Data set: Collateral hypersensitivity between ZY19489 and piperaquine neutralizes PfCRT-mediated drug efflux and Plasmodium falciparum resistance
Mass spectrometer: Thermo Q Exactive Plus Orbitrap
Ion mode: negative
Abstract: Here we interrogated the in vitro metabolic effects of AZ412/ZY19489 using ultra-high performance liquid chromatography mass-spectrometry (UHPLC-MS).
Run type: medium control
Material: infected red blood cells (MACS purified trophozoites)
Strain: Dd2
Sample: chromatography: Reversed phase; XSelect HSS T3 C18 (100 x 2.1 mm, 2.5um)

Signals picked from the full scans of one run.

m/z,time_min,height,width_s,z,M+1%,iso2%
272.117,15.29,4.4e5,7,1,7,23
202.113,15.29,3.1e5,9,1,11,45
264.131,15.29,2.8e5,9,1,9,19
241.106,15.29,2.6e5,8,1,12,19
358.224,15.29,1.5e5,11,1,18,-
357.049,15.29,1.4e5,8,-,-,-
271.120,15.29,1.1e5,7,-,-,-
333.192,15.29,1.1e5,9,-,-,-
248.116,15.29,1.1e5,9,-,-,-
317.120,15.29,9.9e4,8,-,-,-
217.125,15.29,8.4e4,9,-,-,-
317.197,15.29,7.2e4,7,-,-,-
207.101,15.29,7.0e4,8,-,-,-
264.137,15.30,6.3e5,18,-,-,-
224.129,15.30,3.1e5,10,1,11,-
167.071,15.30,2.8e5,6,-,-,-
242.140,15.30,2.8e5,22,-,-,-
249.112,15.30,2.5e5,9,-,-,-
146.061,15.30,2.2e5,5,-,-,-
266.134,15.30,2.2e5,17,-,-,-
246.120,15.30,2.2e5,9,-,-,-
214.145,15.30,2.2e5,20,-,-,-
386.255,15.30,2.1e5,9,1,24,-
159.118,15.30,1.9e5,3,-,-,-
384.239,15.30,1.8e5,6,1,21,-
139.076,15.30,1.6e5,14,-,-,-
144.045,15.30,1.5e5,5,-,-,-
234.090,15.30,1.5e5,25,-,-,-
260.106,15.30,1.5e5,7,-,-,-
315.182,15.30,1.1e5,6,-,-,-
242.213,15.30,1.0e5,14,-,-,-
204.015,15.30,1.0e5,5,-,-,-
316.124,15.30,9.7e4,9,-,-,-
287.129,15.30,9.5e4,8,-,-,-
185.099,15.30,7.9e4,9,-,-,-
272.150,15.30,7.6e4,52,-,-,-
261.096,15.31,2.5e5,7,-,-,-
260.100,15.31,1.2e5,6,-,-,-
226.072,15.31,7.9e4,6,-,-,-
159.107,15.32,1.5e5,6,-,-,-
159.107,15.32,8.0e4,3,-,-,-
159.082,15.32,7.2e4,8,-,-,-
263.111,15.34,2.8e5,8,1,10,-
258.135,15.34,2.2e5,13,-,-,-
239.090,15.34,1.4e5,12,-,-,-
113.097,15.34,9.0e4,9,-,-,-
316.213,15.34,8.7e4,17,-,-,-
265.141,15.34,8.2e4,19,-,-,-
262.115,15.35,1.4e5,9,-,-,-
180.103,15.35,1.2e5,31,-,-,-
205.072,15.35,1.1e5,8,-,-,-
294.169,15.35,1.0e5,15,-,-,-
201.990,15.36,1.2e5,6,-,-,-
331.261,15.36,7.5e4,8,-,-,-
202.982,15.36,7.1e4,5,-,-,-
219.087,15.38,2.3e5,7,-,-,-
272.117,15.38,1.2e5,6,-,-,-
143.108,15.39,4.9e5,9,1,9,-
198.114,15.39,4.3e5,30,1,11,-
186.077,15.39,4.1e5,11,-,-,-
170.119,15.39,4.0e5,52,-,-,-
345.276,15.39,2.5e5,8,1,19,-
212.129,15.39,1.3e5,59,-,-,-
185.118,15.39,6.5e4,349,-,-,-
151.020,15.40,1.7e5,39,-,-,-
204.124,15.40,9.7e4,14,-,-,-
305.024,15.41,3.1e5,5,1,13,-
197.082,15.42,1.8e5,10,-,-,-
231.087,15.43,4.6e5,6,1,10,-
228.161,15.43,2.9e5,296,1,13,-
303.193,15.43,1.6e5,13,1,15,-
212.093,15.43,1.4e5,8,-,-,-
284.223,15.43,1.3e5,8,1,23,-
184.134,15.43,1.1e5,11,-,-,-
203.093,15.44,2.0e5,12,-,-,-
152.072,15.44,1.1e5,8,-,-,-
230.140,15.44,1.0e5,10,-,-,-
258.207,15.44,7.7e4,9,-,-,-
153.092,15.44,7.7e4,9,-,-,-
174.953,15.44,7.1e4,7,-,-,-
214.109,15.44,6.7e4,33,-,-,-
166.087,15.45,1.6e5,9,-,-,-
169.062,15.46,1.3e5,7,-,-,-
189.094,15.47,1.8e5,5,-,-,-
191.090,15.47,1.2e5,5,-,-,-
227.090,15.47,9.3e4,7,-,-,-
251.112,15.48,2.8e5,5,1,7,-
374.255,15.48,9.4e4,7,-,-,-
259.097,15.48,8.6e4,7,-,-,-
235.097,15.48,6.5e4,5,-,-,-
215.093,15.49,1.8e5,4,-,-,-
188.035,15.49,1.7e5,4,-,-,-
226.070,15.49,1.5e5,4,-,-,-
174.988,15.49,1.0e5,4,-,-,-
342.013,15.49,9.8e4,6,-,-,-
290.197,15.49,6.5e4,12,-,-,-
250.115,15.50,1.4e5,5,-,-,-
328.955,15.50,1.3e5,5,-,-,-
261.135,15.50,7.7e4,6,-,-,-
394.105,15.66,1.0e5,7,1,23,-
300.218,15.68,9.9e4,9,1,18,-
272.024,15.71,2.3e5,6,1,11,6
303.193,15.73,2.8e5,11,1,15,-
286.166,15.74,2.9e5,16,1,16,-
263.997,15.74,1.3e5,5,1,12,-
262.122,15.74,8.9e4,9,1,14,-
305.024,15.76,9.8e4,6,1,16,-
299.234,15.76,7.1e4,18,1,17,-
306.193,15.80,7.4e4,16,1,16,-
282.148,15.84,5.6e5,11,1,13,31
360.182,15.84,6.6e4,12,1,11,-
357.276,15.93,1.0e5,14,1,20,-
300.255,15.95,1.6e5,23,1,20,-
293.140,15.98,8.7e4,8,1,16,-
411.396,16.01,1.0e5,10,1,28,-
392.264,16.06,1.9e5,7,1,14,-
391.268,16.06,9.0e4,7,1,13,28
271.954,16.10,2.6e5,6,1,6,9
347.024,16.13,9.7e4,7,1,18,-
256.229,16.16,2.8e5,9,1,15,-
401.339,16.17,8.6e4,22,1,25,-
255.959,16.17,8.3e4,6,-,-,-
415.355,16.18,2.1e5,19,1,26,3
391.310,16.19,7.9e4,17,1,22,32
361.271,16.28,4.3e5,10,1,20,-
337.227,16.28,1.9e5,10,1,18,31
347.256,16.28,1.5e5,10,1,18,-
272.114,16.36,3.1e5,7,1,13,3
516.765,16.36,2.6e5,31,-,-,-
343.261,16.37,9.5e4,14,1,18,-
260.187,16.40,9.6e4,24,-,-,-
340.261,16.40,6.6e4,9,1,20,-
888.846,16.41,1.9e5,23,1,23,-
576.787,16.41,1.5e5,39,1,10,-
832.783,16.42,2.5e5,20,1,18,-
356.208,16.42,1.4e5,11,1,20,-
703.630,16.42,9.6e4,22,1,9,-
266.057,16.42,9.1e4,6,1,16,-
372.317,16.42,7.9e4,24,-,-,-
351.312,16.43,1.2e5,22,-,-,-
302.198,16.48,2.3e5,10,1,17,-
399.323,16.48,1.7e5,20,1,25,-
270.135,16.48,1.3e5,8,1,13,-
375.279,16.50,9.7e4,7,1,21,32
254.213,16.51,6.9e4,16,1,16,-
298.239,16.52,9.4e4,11,1,18,-
904.840,16.53,1.9e5,19,-,-,-
385.308,16.53,8.8e4,18,1,20,-
270.208,16.53,7.7e4,22,1,17,-
657.954,16.53,6.5e4,19,1,20,-
256.119,16.57,8.3e4,34,-,-,-
262.038,16.58,3.3e5,59,-,-,-
263.035,16.58,2.2e5,59,-,-,-
261.042,16.58,2.1e5,62,-,-,-
284.223,16.58,1.2e5,9,1,18,-
316.140,16.58,1.2e5,10,1,14,-
859.164,16.58,9.1e4,10,1,32,8
260.046,16.58,6.6e4,22,-,-,-
256.228,16.60,1.8e5,8,1,19,-
273.182,16.60,8.8e4,9,1,16,-
358.224,16.64,1.1e5,18,1,18,-
532.107,16.64,1.0e5,7,1,29,-
260.151,16.64,8.1e4,25,-,-,-
391.274,16.65,6.8e4,10,1,20,31
415.318,16.68,9.9e4,14,-,-,-
515.407,16.70,7.8e4,8,1,32,-
265.127,16.72,3.5e5,10,1,9,-
317.120,16.72,1.1e5,8,1,11,9
316.124,16.72,1.1e5,7,-,-,-
357.049,16.72,7.5e4,7,-,-,-
273.113,16.73,4.4e5,8,1,10,15
272.117,16.73,3.3e5,8,1,9,16
327.199,16.73,2.2e5,6,1,17,-
388.271,16.73,1.8e5,10,1,22,-
264.131,16.73,1.6e5,10,1,9,20
446.349,16.73,9.8e4,6,1,22,-
271.121,16.73,8.9e4,8,-,-,-
333.192,16.73,8.3e4,9,1,18,-
341.195,16.73,7.3e4,6,1,19,-
287.129,16.73,7.2e4,9,-,-,-
402.250,16.73,6.7e4,14,1,22,-
250.181,16.76,9.8e4,9,1,17,-
392.265,16.76,9.6e4,13,-,-,-
345.276,16.76,9.5e4,20,1,20,-
517.423,16.76,9.1e4,9,1,28,-
397.308,16.77,1.9e5,10,1,23,-
285.255,16.77,9.9e4,14,1,16,-
357.313,16.81,3.7e5,40,1,21,-
360.182,16.81,1.6e5,10,1,15,-
261.135,16.81,1.5e5,7,1,14,-
895.846,16.81,1.4e5,14,1,29,11
359.186,16.81,1.2e5,9,1,12,20
447.419,16.81,9.2e4,14,-,-,-
292.177,16.81,9.1e4,10,1,15,-
282.148,16.82,6.5e5,10,1,13,33
256.156,16.82,2.1e5,8,1,14,-
387.287,16.82,1.2e5,10,1,22,-
300.218,16.82,1.1e5,11,1,16,-
272.168,16.85,7.3e4,16,1,19,-
823.788,16.86,2.0e5,16,1,22,9
694.636,16.86,1.6e5,17,1,14,7
879.851,16.86,1.5e5,16,1,29,-
345.817,16.86,1.0e5,17,2,53,-
346.814,16.87,4.3e5,16,1,2,-
287.198,16.87,3.3e5,18,1,16,-
263.153,16.90,1.5e5,13,-,-,-
300.182,16.90,9.0e4,10,1,16,-
270.244,16.93,1.2e5,10,1,18,-
268.228,16.94,2.1e5,18,1,16,-
296.187,16.96,2.4e5,8,1,17,-
295.143,17.00,1.1e5,16,1,14,30
395.292,17.00,7.3e4,14,1,27,-
259.167,17.01,3.7e5,8,1,13,-
264.245,17.01,7.2e4,12,1,17,-
259.167,17.04,3.3e5,6,-,-,-
328.250,17.05,8.2e4,9,1,20,-
393.290,17.06,1.1e5,31,1,22,-
278.153,17.06,7.0e4,17,1,15,-
294.133,17.13,1.1e5,8,1,15,-
317.158,17.14,2.8e5,9,1,10,26
318.154,17.15,6.0e5,9,1,12,2
302.197,17.17,3.2e5,16,1,16,-
326.198,17.17,1.8e5,10,1,19,-
316.169,17.18,7.0e4,9,1,21,30
294.112,17.27,9.0e4,8,1,13,34
258.135,17.28,1.6e5,11,1,14,-
413.339,17.29,1.3e5,10,-,-,-
389.295,17.29,7.8e4,10,1,24,-
334.180,17.29,6.5e4,9,1,18,36
358.224,17.30,1.4e5,9,1,19,-
392.264,17.33,1.7e5,6,1,17,-
391.268,17.33,8.8e4,6,1,15,32
254.140,17.34,4.8e5,6,1,14,-
401.339,17.34,9.8e4,17,1,31,-
268.119,17.35,2.6e5,6,1,14,-
285.255,17.36,1.7e5,17,1,20,-
404.287,17.36,1.0e5,7,-,-,-
345.276,17.37,1.5e5,23,1,19,-
268.192,17.37,1.1e5,11,1,16,-
459.381,17.37,8.4e4,6,1,30,-
434.271,17.37,6.9e4,8,-,-,-
503.388,17.38,6.5e4,8,1,31,-
317.245,17.42,2.3e5,7,1,18,-
529.423,17.43,1.3e5,6,1,32,-
303.192,17.43,9.2e4,12,1,13,-
342.229,17.46,3.8e5,9,1,20,-
282.208,17.46,2.3e5,11,1,17,-
383.256,17.46,1.2e5,5,1,20,-
264.137,17.47,5.8e5,8,1,13,34
388.271,17.47,7.7e4,8,1,21,-
355.261,17.48,4.6e5,10,1,20,-
324.255,17.48,2.7e5,7,1,22,-
499.412,17.48,1.6e5,6,1,28,-
429.370,17.48,1.2e5,13,1,28,-
403.282,17.48,1.1e5,6,-,-,-
250.181,17.48,8.2e4,8,1,17,-
362.178,17.48,7.2e4,8,-,-,-
375.273,17.51,7.5e4,12,1,17,31
332.262,17.53,2.4e5,13,1,17,8
376.269,17.53,1.5e5,12,1,15,-
261.135,17.56,1.7e5,8,1,16,-
258.171,17.60,1.6e5,14,1,15,-
267.172,17.60,7.6e4,9,-,-,-
256.120,17.61,2.6e5,7,1,12,-
483.418,17.61,6.9e4,6,1,35,-
252.125,17.62,1.7e5,7,1,13,-
357.240,17.62,9.8e4,10,1,21,-
333.196,17.62,8.9e4,8,1,14,28
316.141,17.63,1.2e5,7,1,13,-
254.104,17.65,9.4e4,6,-,-,-
334.186,17.67,1.1e5,6,-,-,-
307.156,17.67,6.8e4,7,1,20,-
270.135,17.68,4.2e5,14,1,13,-
351.266,17.68,1.3e5,10,1,20,-
331.261,17.69,1.2e5,9,-,-,-
397.308,17.71,2.7e5,10,1,23,-
271.240,17.71,1.7e5,9,1,16,-
258.135,17.72,4.0e5,9,1,14,-
274.130,17.72,1.1e5,7,1,13,-
319.143,17.72,8.4e4,5,1,15,31
368.185,17.72,6.6e4,6,-,-,-
375.279,17.73,4.2e5,6,1,24,31
385.308,17.73,3.0e5,8,1,23,-
359.255,17.73,2.3e5,11,1,20,-
339.302,17.73,2.3e5,9,1,23,-
332.208,17.73,9.9e4,7,1,21,-
277.169,17.74,7.9e4,7,-,-,-
323.162,17.74,6.8e4,6,-,-,-
278.176,17.75,5.9e5,5,1,18,-
293.140,17.75,3.0e5,6,1,17,-
321.182,17.75,1.2e5,6,1,18,-
277.192,17.75,1.1e5,7,1,16,-
379.297,17.75,1.1e5,5,1,25,-
288.146,17.76,2.4e5,6,1,14,-
338.198,17.76,2.0e5,7,1,20,-
301.213,17.76,1.2e5,9,1,16,-
269.187,17.76,1.1e5,11,1,17,-
329.117,17.76,8.3e4,5,1,21,29
590.235,17.77,2.1e5,8,-,-,-
306.045,17.77,9.3e4,28,-,-,-
264.034,17.77,8.7e4,31,-,-,-
289.127,17.77,8.2e4,5,-,-,-
592.232,17.77,7.7e4,8,1,40,-
353.280,17.79,6.6e5,9,1,20,2
435.052,17.79,2.3e5,6,1,25,-
375.031,17.79,1.6e5,6,1,23,-
836.258,17.80,5.8e5,4,1,50,11
908.315,17.80,5.2e5,5,1,59,15
780.195,17.80,2.9e5,4,1,45,8
277.018,17.80,2.7e5,5,1,15,-
729.088,17.80,2.4e5,5,1,43,-
518.177,17.80,2.4e5,5,1,27,34
892.320,17.80,1.1e5,4,1,62,17
591.239,17.80,7.4e4,8,-,-,-
318.154,17.83,3.4e5,7,1,12,5
439.282,17.83,1.8e5,5,1,25,-
334.149,17.83,1.5e5,6,1,11,-
563.222,17.83,1.4e5,5,1,35,-
550.995,17.83,1.2e5,8,-,-,-
455.277,17.83,9.5e4,5,1,19,-
333.153,17.83,7.4e4,5,-,-,-
305.049,17.83,7.2e4,27,-,-,-
317.158,17.84,1.5e5,7,-,-,-
253.156,17.84,1.3e5,7,1,12,-
307.239,17.84,7.9e4,6,1,20,-
250.181,17.85,3.7e5,6,1,16,-
302.198,17.85,2.6e5,8,1,18,-
457.402,17.85,1.1e5,11,1,33,-
260.187,17.85,8.9e4,16,-,-,-
328.250,17.85,8.4e4,6,1,20,-
332.164,17.85,7.7e4,5,-,-,-
332.262,17.86,2.8e5,6,1,16,5
356.208,17.86,2.7e5,6,1,19,-
266.213,17.86,1.2e5,6,1,19,-
281.224,17.86,8.4e4,6,-,-,-
376.269,17.86,6.9e4,6,-,-,-
256.167,17.86,6.9e4,6,-,-,-
276.161,17.86,6.9e4,7,-,-,-
260.150,17.90,4.0e5,7,1,12,-
338.271,17.90,3.3e5,6,1,19,-
286.130,17.90,1.4e5,6,-,-,-
282.244,17.92,3.2e5,7,1,16,-
294.132,17.92,1.1e5,10,-,-,-
302.161,17.93,1.3e5,17,-,-,-
441.334,17.94,4.4e5,6,1,26,-
261.134,17.94,3.9e5,5,1,14,-
385.271,17.94,2.8e5,7,1,23,-
284.104,17.94,1.5e5,7,-,-,-
411.161,17.94,7.6e4,5,-,-,-
278.117,17.95,6.0e5,6,1,13,32
509.287,17.95,4.3e5,3,1,31,-
282.135,17.95,4.0e5,5,1,16,-
424.091,17.95,3.9e5,7,1,16,-
330.177,17.95,3.4e5,9,-,-,-
404.169,17.95,3.4e5,7,-,-,-
400.234,17.95,2.9e5,7,1,21,-
288.163,17.95,2.4e5,6,-,-,-
527.407,17.95,2.3e5,5,1,29,-
368.150,17.95,2.3e5,4,-,-,-
439.282,17.95,2.1e5,6,1,27,-
413.308,17.95,2.0e5,6,-,-,-
386.255,17.95,2.0e5,6,1,24,-
467.277,17.95,2.0e5,5,1,28,-
370.146,17.95,1.9e5,5,1,18,-
367.154,17.95,1.9e5,5,-,-,-
523.339,17.95,1.8e5,7,1,25,-
324.122,17.95,1.7e5,6,-,-,-
509.323,17.95,1.7e5,5,1,28,-
322.133,17.95,1.6e5,6,-,-,-
290.158,17.95,1.5e5,7,-,-,-
481.292,17.95,1.5e5,9,1,33,-
471.308,17.95,1.5e5,9,1,23,-
483.308,17.95,1.5e5,6,1,17,-
459.308,17.95,1.3e5,6,-,-,-
358.169,17.95,1.3e5,5,-,-,-
369.149,17.95,1.3e5,3,-,-,-
511.339,17.95,1.2e5,7,1,25,-
345.189,17.95,1.2e5,8,-,-,-
539.334,17.95,1.1e5,6,-,-,-
466.329,17.95,1.0e5,5,-,-,-
497.287,17.95,1.0e5,4,-,-,-
336.161,17.95,9.0e4,5,-,-,-
454.328,17.95,8.8e4,7,1,30,-
507.288,17.95,7.7e4,3,-,-,-
513.318,17.95,7.6e4,6,-,-,-
325.177,17.95,7.2e4,8,-,-,-
427.282,17.95,7.2e4,7,-,-,-
372.903,17.95,7.2e4,19,-,-,-
412.157,17.95,7.0e4,5,-,-,-
555.329,17.95,7.0e4,6,-,-,-
497.324,17.95,6.4e4,13,-,-,-
436.319,17.96,6.4e5,6,1,24,-
359.165,17.96,5.2e5,6,-,-,-
270.135,17.96,4.9e5,7,1,16,-
403.172,17.96,3.5e5,7,1,14,-
262.122,17.96,2.7e5,15,1,16,40
473.323,17.96,2.6e5,7,1,30,-
610.318,17.96,2.4e5,5,-,-,-
346.185,17.96,2.3e5,8,1,15,-
611.314,17.96,2.1e5,5,1,26,-
